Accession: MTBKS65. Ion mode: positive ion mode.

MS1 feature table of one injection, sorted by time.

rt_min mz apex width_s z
12.07 380.300 3.7e4 10 -
12.07 384.222 3.0e4 7 -
12.07 381.035 1.7e4 41 -
12.09 132.101 2.7e4 10 -
12.09 223.546 2.5e4 12 -
12.09 309.997 1.1e4 23 -
12.15 319.149 2.3e4 22 -
12.15 263.138 1.5e4 18 -
12.21 223.104 2.4e4 8 -
12.21 249.206 1.3e4 16 -
12.25 319.150 3.1e4 8 -
12.29 376.042 2.0e4 21 -
12.29 304.639 1.1e4 20 -
12.32 612.208 3.0e4 17 -
12.32 540.610 2.8e4 11 -
12.32 188.055 1.6e4 10 -
12.35 195.087 1.7e4 20 -
12.38 469.353 2.7e4 28 -
12.38 1146.751 2.1e4 19 -
12.41 610.211 2.0e4 41 -
12.41 381.035 1.8e4 52 -
12.45 236.184 3.5e4 28 -
12.45 173.130 3.3e4 16 -
12.45 304.640 1.3e4 24 -
12.49 303.228 2.8e4 16 -
12.49 223.544 1.5e4 30 -
12.49 304.634 1.3e4 41 -
12.52 610.273 2.6e4 50 -
12.52 223.548 2.0e4 11 -
12.52 223.551 1.4e4 17 -
12.55 811.919 3.2e4 131 -
12.60 195.087 1.4e4 14 -
12.64 266.232 2.7e4 9 -
12.64 611.266 9.3e3 16 -
12.72 143.118 1.1e4 12 -
12.75 236.184 3.0e4 16 -
12.75 172.133 9.5e3 14 -
12.78 253.124 3.0e4 7 -
12.78 1146.752 2.7e4 19 1
12.78 298.186 2.1e4 7 -
12.78 235.182 2.0e4 6 -
12.81 270.157 2.3e4 9 -
12.81 1139.650 1.6e4 12 -
12.84 1102.621 8.0e3 54 -
12.87 266.232 3.2e4 24 -
12.87 470.356 1.8e4 137 -
12.87 195.087 1.4e4 14 -
12.87 143.118 1.2e4 25 -
12.87 266.227 7.0e3 89 -
12.87 380.037 6.1e3 16 -
12.87 249.202 4.7e3 31 -
12.91 274.006 1.0e4 11 -
12.96 342.139 2.2e4 11 -
12.96 796.271 1.0e4 32 -
12.96 405.208 7.9e3 72 -
12.99 274.006 1.6e4 10 -
12.99 224.011 1.3e4 11 -
12.99 188.019 9.6e3 41 -
13.03 391.283 1.2e4 32 -
13.03 198.185 9.3e3 21 -
13.06 195.087 1.6e4 16 -
13.06 539.625 1.3e4 13 -
13.06 308.000 9.5e3 31 -
13.09 378.039 2.2e4 58 -
13.13 266.232 3.0e4 20 -
13.13 810.937 9.6e3 73 -
13.13 610.305 9.1e3 18 -
13.13 405.200 7.0e3 49 -
13.18 811.401 1.7e4 36 -
13.18 189.017 7.5e3 23 -
13.18 559.363 7.1e3 14 -
13.22 324.206 7.7e3 10 -
13.22 611.263 6.1e3 12 -
13.25 249.206 1.7e4 24 -
13.25 308.269 1.4e4 36 -
13.25 818.913 1.2e4 47 -
13.25 269.813 9.2e3 25 -
13.25 812.418 7.9e3 16 -
13.25 294.264 7.1e3 30 -
13.29 224.012 1.4e4 53 -
13.32 223.537 9.5e3 32 -
13.41 274.006 1.6e4 9 -
13.41 610.273 1.5e4 59 -
13.41 268.061 1.2e4 18 -
13.41 198.185 9.6e3 27 -
13.41 469.340 7.6e3 19 -
13.44 195.087 1.6e4 24 -
13.44 810.453 8.3e3 55 2
13.48 326.142 2.1e4 15 -
13.48 249.206 1.4e4 16 -
13.51 236.184 3.4e4 20 -
13.51 269.088 1.6e4 10 -
13.51 195.086 1.5e4 9 -
13.51 609.234 6.1e3 38 -
13.54 326.142 2.5e4 20 -
13.58 360.132 3.1e4 11 -
13.58 235.183 2.2e4 9 -
13.58 249.206 2.1e4 24 -
13.58 143.118 1.2e4 9 -
13.58 223.545 9.6e3 39 -
